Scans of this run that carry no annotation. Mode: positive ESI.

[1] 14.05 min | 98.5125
MZ:
77.999,82.000,83.997,86.005,87.005,88.004,90.949,91.948,95.012,96.009,96.999
Rel. Int.:
539,39,34,39,999,63,79,24,34,349,72

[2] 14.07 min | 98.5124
MZ:
77.999,82.997,86.007,87.005,87.076,90.949,96.008,96.046,97.008
Rel. Int.:
393,31,88,999,19,26,265,28,33

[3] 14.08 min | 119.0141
MZ:
87.005,89.963,90.004,91.978,104.939,108.016,108.949,108.962,111.948,112.977,113.963,114.920
Rel. Int.:
112,76,65,54,72,999,87,97,94,141,227,72

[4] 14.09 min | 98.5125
MZ:
77.998,82.997,86.005,86.941,86.983,87.005,87.081,87.995,88.953,89.963,95.922,96.010,96.037,96.130,97.012
Rel. Int.:
112,143,90,34,22,999,33,55,26,30,33,491,40,23,80

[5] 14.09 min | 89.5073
MZ:
77.001,77.999,79.001,82.994,86.007,87.005,87.999
Rel. Int.:
14,231,29,38,101,999,10

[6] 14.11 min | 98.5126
MZ:
77.999,82.998,86.008,87.004,88.005,96.009,96.055,96.999
Rel. Int.:
710,193,150,999,221,260,32,105

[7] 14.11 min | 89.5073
MZ:
77.003,78.000,81.998,82.996,85.984,86.008,87.005,87.094
Rel. Int.:
31,270,14,33,14,165,999,11

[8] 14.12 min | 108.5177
MZ:
77.000,77.999,79.017,82.000,82.994,86.005,87.005,88.009,95.014,96.011,97.001,97.952,98.013,98.102,99.013,99.947,100.013,100.028,100.942
Rel. Int.:
42,336,25,25,20,68,999,25,28,159,43,33,26,22,31,101,26,22,17

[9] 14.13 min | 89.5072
MZ:
77.001,77.999,79.000,82.998,86.006,86.930,86.960,87.005
Rel. Int.:
34,189,13,87,122,10,13,999

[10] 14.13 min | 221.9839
MZ:
77.939,96.974,97.970,120.978,135.043,138.972,139.968,140.971,141.959,149.028,149.131,157.974,158.976,159.943,159.969,174.983,177.955,178.997,180.993,181.984,182.886,182.989,192.962,199.993,200.952,209.004,209.933,221.985
Rel. Int.:
161,188,205,92,140,161,166,92,999,92,105,100,148,105,406,131,100,92,209,148,201,353,109,105,140,148,161,153

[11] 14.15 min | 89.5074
MZ:
77.003,77.999,82.964,82.996,86.006,87.005,87.064,88.005
Rel. Int.:
14,248,12,95,153,999,26,31

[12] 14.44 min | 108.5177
MZ:
77.997,86.006,87.006,99.984
Rel. Int.:
500,709,999,221

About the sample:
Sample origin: Mus musculus
MS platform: maXis
Sample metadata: health: autism spectrum disorder model
Title: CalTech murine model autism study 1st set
